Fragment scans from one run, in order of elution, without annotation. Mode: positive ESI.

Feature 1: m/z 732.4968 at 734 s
730.549 (0.04) 729.469 (0.06) 728.949 (0.03) 728.458 (0.06) 690.447 (0.04) 689.450 (0.04) 688.447 (0.25) 687.540 (0.04) 687.443 (1.00) 687.363 (0.03)
687.285 (0.03) 686.440 (0.08) 685.427 (0.03) 664.460 (0.13) 663.455 (0.28) 608.390 (0.07) 607.388 (0.10) 589.518 (0.06) 552.330 (0.04) 551.327 (0.12)
497.264 (0.04) 496.271 (0.05) 495.261 (0.08) 439.204 (0.03) 362.927 (0.05) 265.968 (0.05) 226.953 (0.05) 209.036 (0.03)

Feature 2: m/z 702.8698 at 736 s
700.574 (0.12) 699.412 (0.08) 698.983 (0.08) 663.454 (0.68) 641.444 (0.07) 607.389 (0.36) 577.211 (0.07) 564.499 (0.10) 557.468 (0.08) 551.327 (0.53)
503.024 (0.08) 498.902 (0.14) 496.267 (0.12) 495.334 (0.08) 495.266 (1.00) 439.203 (0.50) 430.914 (0.34) 413.200 (0.08) 383.136 (0.07) 363.927 (0.13)
362.931 (0.08) 253.168 (0.08) 240.249 (0.08) 226.950 (0.46) 158.964 (0.12) 96.012 (0.07) 90.980 (0.09) 83.894 (0.08)

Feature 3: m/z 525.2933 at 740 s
523.653 (0.37) 523.589 (0.65) 523.279 (0.64) 522.795 (0.52) 522.593 (1.00) 522.509 (0.42) 522.418 (0.44) 490.333 (0.63) 483.344 (0.49) 459.244 (0.42)
388.861 (0.75) 320.870 (0.52) 314.246 (0.49) 304.976 (0.44) 294.119 (0.56) 288.191 (0.49) 271.760 (0.57) 258.267 (0.44) 255.996 (0.54) 255.938 (0.99)
184.889 (0.39) 93.058 (0.44)

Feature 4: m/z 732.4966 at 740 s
730.471 (0.06) 729.476 (0.08) 728.464 (0.12) 728.017 (0.06) 689.446 (0.06) 688.445 (0.45) 687.439 (1.00) 686.439 (0.15) 681.060 (0.05) 669.350 (0.05)
664.462 (0.12) 663.451 (0.32) 589.517 (0.09) 552.319 (0.05) 551.326 (0.07) 496.266 (0.10) 495.265 (0.28) 485.998 (0.05) 478.279 (0.05) 465.292 (0.06)
440.195 (0.05) 439.201 (0.13) 435.195 (0.05) 402.255 (0.05) 344.905 (0.07) 243.939 (0.05) 226.952 (0.06) 136.118 (0.05)

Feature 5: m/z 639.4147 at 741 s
639.410 (1.00) 637.450 (0.04) 637.393 (0.10) 637.265 (0.04) 634.969 (0.06) 631.425 (0.06) 625.768 (0.04) 570.323 (0.07) 569.307 (0.13) 514.882 (0.05)
491.245 (0.04) 481.338 (0.05) 447.904 (0.04) 373.394 (0.05) 364.934 (0.05) 363.926 (0.11) 362.924 (0.05) 339.285 (0.04) 333.948 (0.04) 312.307 (0.04)
300.986 (0.04) 298.022 (0.05) 227.981 (0.04) 226.959 (0.05) 186.081 (0.05) 158.966 (0.05) 141.058 (0.05) 133.087 (0.05)

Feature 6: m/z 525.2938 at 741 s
525.289 (1.00) 523.604 (0.10) 523.563 (0.06) 523.298 (0.10) 522.823 (0.07) 522.594 (0.17) 522.331 (0.04) 481.369 (0.05) 457.421 (0.06) 456.315 (0.06)
455.302 (0.07) 439.168 (0.06) 432.050 (0.06) 321.026 (0.05) 317.922 (0.06) 274.196 (0.06) 270.276 (0.05) 265.940 (0.08) 260.164 (0.06) 254.137 (0.07)
226.945 (0.05) 220.872 (0.06) 211.112 (0.05)

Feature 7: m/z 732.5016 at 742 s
730.566 (0.05) 729.471 (0.04) 728.463 (0.07) 701.472 (0.06) 689.445 (0.10) 688.446 (0.36) 687.550 (0.04) 687.442 (1.00) 686.436 (0.13) 665.438 (0.04)
664.456 (0.16) 663.452 (0.41) 607.406 (0.05) 565.534 (0.04) 551.330 (0.18) 496.281 (0.11) 495.264 (0.26) 478.233 (0.04) 439.203 (0.10) 431.920 (0.07)
336.929 (0.04) 320.724 (0.04) 299.192 (0.08) 228.953 (0.04) 177.083 (0.04) 165.128 (0.04) 156.067 (0.05) 133.080 (0.04)

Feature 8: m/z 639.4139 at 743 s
639.408 (1.00) 637.885 (0.07) 637.562 (0.05) 637.382 (0.05) 637.344 (0.05) 636.584 (0.06) 635.365 (0.04) 606.894 (0.04) 585.359 (0.04) 571.468 (0.05)
570.316 (0.04) 569.317 (0.10) 549.355 (0.05) 543.300 (0.04) 401.941 (0.05) 376.202 (0.05) 364.922 (0.04) 362.922 (0.04) 332.183 (0.04) 311.289 (0.04)
296.947 (0.04) 283.257 (0.07) 242.930 (0.05) 227.951 (0.05) 226.952 (0.04) 215.085 (0.04) 158.963 (0.06) 67.929 (0.05)

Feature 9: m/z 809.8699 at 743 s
807.518 (0.10) 769.965 (0.07) 741.995 (0.08) 741.877 (0.08) 685.439 (0.14) 673.903 (0.08) 641.549 (0.08) 605.890 (0.08) 588.372 (0.08) 537.919 (0.17)
515.324 (0.08) 472.474 (0.08) 441.760 (0.07) 365.379 (0.08) 308.946 (0.09) 226.950 (0.36) 214.785 (0.08) 200.948 (0.09) 151.126 (0.17) 150.129 (1.00)
149.119 (0.09) 148.112 (0.25) 147.121 (0.10) 145.170 (0.09) 135.105 (0.09) 135.006 (0.09) 134.092 (0.08) 124.830 (0.10)

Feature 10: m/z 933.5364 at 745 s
819.485 (0.11) 732.450 (0.22) 685.421 (0.14) 621.428 (0.09) 508.961 (0.10) 506.226 (0.09) 473.295 (0.12) 363.926 (0.13) 275.175 (0.11) 275.109 (0.26)
274.174 (0.18) 273.202 (0.10) 273.166 (0.30) 273.089 (0.14) 272.199 (0.15) 271.142 (0.11) 271.078 (1.00) 270.186 (0.10) 269.210 (0.10) 269.177 (0.12)
262.936 (0.10) 226.956 (0.10) 198.969 (0.10) 159.016 (0.11) 155.838 (0.11) 123.068 (0.09) 104.019 (0.10) 65.935 (0.11)

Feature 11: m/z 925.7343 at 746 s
923.001 (0.10) 922.012 (0.19) 921.965 (0.08) 921.639 (0.11) 854.707 (0.12) 853.729 (0.13) 686.430 (0.13) 685.434 (0.10) 677.968 (0.08) 547.845 (0.08)
362.923 (0.15) 312.003 (0.10) 264.145 (0.10) 263.124 (0.08) 262.133 (0.12) 261.168 (0.26) 261.129 (0.67) 260.164 (1.00) 260.085 (0.10) 259.115 (0.10)
259.079 (0.39) 258.149 (0.12) 257.103 (0.14) 256.954 (0.08) 231.049 (0.10) 226.951 (0.24) 158.965 (0.15) 129.983 (0.09)

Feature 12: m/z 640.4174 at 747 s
640.413 (1.00) 638.902 (0.12) 638.444 (0.11) 637.536 (0.16) 637.182 (0.12) 574.250 (0.10) 573.363 (0.11) 570.323 (0.13) 569.308 (0.11) 554.273 (0.11)
513.263 (0.12) 504.957 (0.13) 484.999 (0.14) 439.122 (0.12) 391.207 (0.12) 352.903 (0.13) 327.144 (0.14) 312.334 (0.10) 304.966 (0.12) 301.214 (0.11)
287.142 (0.13) 283.266 (0.10) 243.116 (0.11) 232.901 (0.11) 158.979 (0.14) 158.961 (0.20) 129.986 (0.10) 95.113 (0.12)

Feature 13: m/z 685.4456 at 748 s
685.437 (1.00) 683.435 (0.02) 665.459 (0.01) 664.455 (0.01) 547.470 (0.01)

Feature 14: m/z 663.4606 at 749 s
663.452 (1.00) 661.380 (0.05) 609.404 (0.05) 608.392 (0.08) 607.459 (0.04) 607.392 (0.26) 606.051 (0.04) 552.329 (0.17) 551.325 (0.12) 530.851 (0.04)
521.452 (0.04) 498.276 (0.04) 497.268 (0.09) 496.274 (0.27) 495.265 (0.55) 441.201 (0.05) 440.204 (0.15) 439.203 (0.50) 430.925 (0.06) 426.131 (0.04)
384.143 (0.05) 383.140 (0.15) 327.078 (0.09) 309.268 (0.05) 307.107 (0.06) 303.754 (0.04) 226.948 (0.05) 147.114 (0.04)

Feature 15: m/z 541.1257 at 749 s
541.120 (1.00) 539.324 (0.07) 539.270 (0.07) 531.163 (0.06) 521.146 (0.06) 494.523 (0.06) 476.965 (0.06) 473.266 (0.06) 382.768 (0.06) 362.926 (0.06)
301.059 (0.07) 286.010 (0.08) 283.066 (0.07) 281.055 (0.14) 268.011 (0.06) 265.963 (0.08) 262.118 (0.06) 257.105 (0.06) 245.112 (0.06) 227.030 (0.07)
226.910 (0.06) 208.156 (0.06) 207.030 (0.06) 200.957 (0.06) 158.958 (0.07) 151.042 (0.06) 147.068 (0.07) 135.001 (0.08)

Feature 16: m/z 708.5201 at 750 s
708.512 (0.70) 665.459 (0.07) 664.458 (0.32) 663.454 (0.72) 608.392 (0.07) 607.391 (0.15) 553.337 (0.05) 552.331 (0.16) 551.328 (0.46) 497.276 (0.05)
496.268 (0.36) 495.266 (1.00) 440.207 (0.04) 439.203 (0.22) 384.142 (0.02) 383.140 (0.03) 363.171 (0.03)

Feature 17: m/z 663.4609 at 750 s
609.400 (0.11) 608.451 (0.06) 608.396 (0.13) 607.389 (0.52) 596.372 (0.06) 552.322 (0.08) 551.332 (0.19) 529.339 (0.06) 497.272 (0.14) 496.270 (0.40)
495.265 (1.00) 456.843 (0.05) 440.204 (0.24) 439.203 (0.54) 402.243 (0.06) 384.138 (0.12) 383.137 (0.15) 369.341 (0.05) 363.173 (0.05) 327.075 (0.16)
285.233 (0.06) 272.876 (0.06) 264.945 (0.05) 227.957 (0.06) 226.951 (0.10) 148.120 (0.06) 116.895 (0.07) 109.098 (0.06)

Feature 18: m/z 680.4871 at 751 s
677.415 (0.07) 665.465 (0.12) 664.453 (0.66) 663.453 (1.00) 662.885 (0.04) 662.470 (0.04) 617.899 (0.05) 613.338 (0.07) 611.415 (0.04) 608.397 (0.07)
607.388 (0.09) 552.330 (0.16) 551.387 (0.04) 551.329 (0.39) 537.464 (0.04) 508.334 (0.05) 497.269 (0.09) 496.272 (0.34) 495.265 (0.74) 441.204 (0.09)
440.207 (0.15) 439.202 (0.41) 429.230 (0.04) 422.435 (0.04) 420.348 (0.05) 383.139 (0.11) 336.933 (0.04) 226.951 (0.09)

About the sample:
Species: Pseudomonas
Mass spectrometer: maXis
Preparation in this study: Bacterial cultures extracted with ethyl acetate or methanol; LC-MS on a maXis qTOF.
Extract: methanol
Study: Pseudomonas Isolates HumanLung CF
MassIVE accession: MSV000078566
